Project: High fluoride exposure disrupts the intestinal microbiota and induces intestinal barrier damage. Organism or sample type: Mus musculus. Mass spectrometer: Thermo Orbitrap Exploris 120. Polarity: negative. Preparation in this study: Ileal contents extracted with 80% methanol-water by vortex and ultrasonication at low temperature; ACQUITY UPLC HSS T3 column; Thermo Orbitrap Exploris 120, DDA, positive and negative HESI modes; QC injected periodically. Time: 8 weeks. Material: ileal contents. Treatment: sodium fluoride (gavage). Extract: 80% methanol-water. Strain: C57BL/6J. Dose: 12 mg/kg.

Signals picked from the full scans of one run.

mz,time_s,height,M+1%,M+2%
403.2480,274,1.3e6,23,-
527.2668,274,1.2e6,-,-
685.3150,274,4.6e5,43,-
993.4810,274,4.5e5,53,46
112.9853,274,8.9e5,-,-
509.2396,274,8.3e5,-,-
463.3053,274,4.0e5,-,-
647.3424,274,2.3e6,40,14
453.3428,274,1.4e6,29,-
327.2169,274,1.2e6,-,-
451.2697,274,7.5e5,36,-
315.6241,274,7.4e5,-,-
489.2688,274,5.8e5,-,-
547.3261,274,4.4e5,-,-
452.3002,274,3.6e5,-,-
401.2172,274,5.1e5,-,-
511.3267,274,5.0e5,-,-
461.2891,275,9.3e5,28,-
465.3210,275,5.2e5,-,-
547.7806,275,4.0e5,-,-
429.2116,275,3.8e5,-,-
343.1752,275,2.4e6,16,-
323.1986,275,7.7e5,-,-
661.3573,275,6.5e5,35,-
440.7300,275,5.1e5,-,-
639.3722,275,4.8e5,-,-
425.3008,275,4.7e5,-,-
119.0347,275,3.6e5,-,-
647.3783,275,1.3e6,38,-
655.4036,275,4.5e5,-,-
995.5691,275,4.2e5,69,-
911.4987,275,1.4e6,62,-
498.2249,275,9.5e5,-,-
135.8945,275,7.2e5,-,-
387.1470,275,6.3e5,-,-
487.3058,275,3.9e5,-,-
906.5740,276,1.4e6,57,26
500.7590,276,1.3e6,48,-
109.7245,276,9.6e5,-,-
407.2784,276,9.4e5,-,-
311.1679,276,6.1e5,-,-
124.5734,276,9.2e5,-,-
609.3619,276,3.4e5,-,-
498.3497,276,1.3e6,-,-
766.8656,276,5.2e5,80,-
379.2474,276,5.1e5,-,-
221.5865,276,3.7e5,-,-
109.7251,277,1.8e6,-,-
109.8366,277,9.7e5,-,-
498.0088,277,5.6e5,-,-
973.5003,277,3.9e5,-,-
538.2845,277,1.2e6,-,-
498.1989,277,5.4e5,-,-
104.6133,277,4.6e5,-,-
374.1351,277,4.5e5,-,-
558.3089,277,4.2e5,-,-
481.3149,277,1.2e6,19,-
927.4924,277,5.7e5,50,-
377.1789,277,4.4e5,-,-
679.2521,277,5.7e5,-,-
759.8773,277,5.3e5,-,-
769.8780,277,5.0e5,-,-
373.1317,278,2.1e6,-,-
229.1444,278,4.8e5,-,-
571.3464,278,5.4e5,-,-
623.3419,278,5.4e5,-,-
435.2855,278,4.6e5,-,-
423.2732,278,3.5e5,-,-
439.2687,278,2.3e6,23,-
892.5597,278,6.0e5,49,-
659.3423,279,1.5e6,37,-
556.2938,279,1.4e6,38,-
471.2418,279,5.6e5,35,-
625.3575,279,5.2e5,-,-
509.3100,279,4.5e5,-,-
570.3410,279,9.0e5,-,-
510.2886,279,8.4e5,-,-
641.3520,279,5.9e5,-,-
497.2397,279,2.7e6,-,-
207.0506,279,1.4e6,-,-
387.2395,279,7.4e5,-,-
578.2451,279,6.7e5,33,-
707.3629,279,3.6e5,-,-
73.4847,279,3.4e5,-,-
478.3163,279,2.9e6,30,-
761.2834,279,5.3e5,56,-
277.7695,280,7.5e5,-,-
627.7995,280,4.9e5,-,-
902.5441,280,1.3e6,61,-
523.2000,280,9.5e5,24,-
279.7662,280,9.3e5,-,-
473.2519,280,8.3e5,-,-
411.2394,280,3.9e5,-,-
90.1713,280,3.7e5,-,-
847.5119,280,3.6e5,-,-
195.8104,280,2.3e6,-,-
555.3194,280,1.8e6,-,-
505.1890,280,1.3e6,44,-
849.5257,280,8.8e5,49,52
498.7431,280,6.1e5,-,-
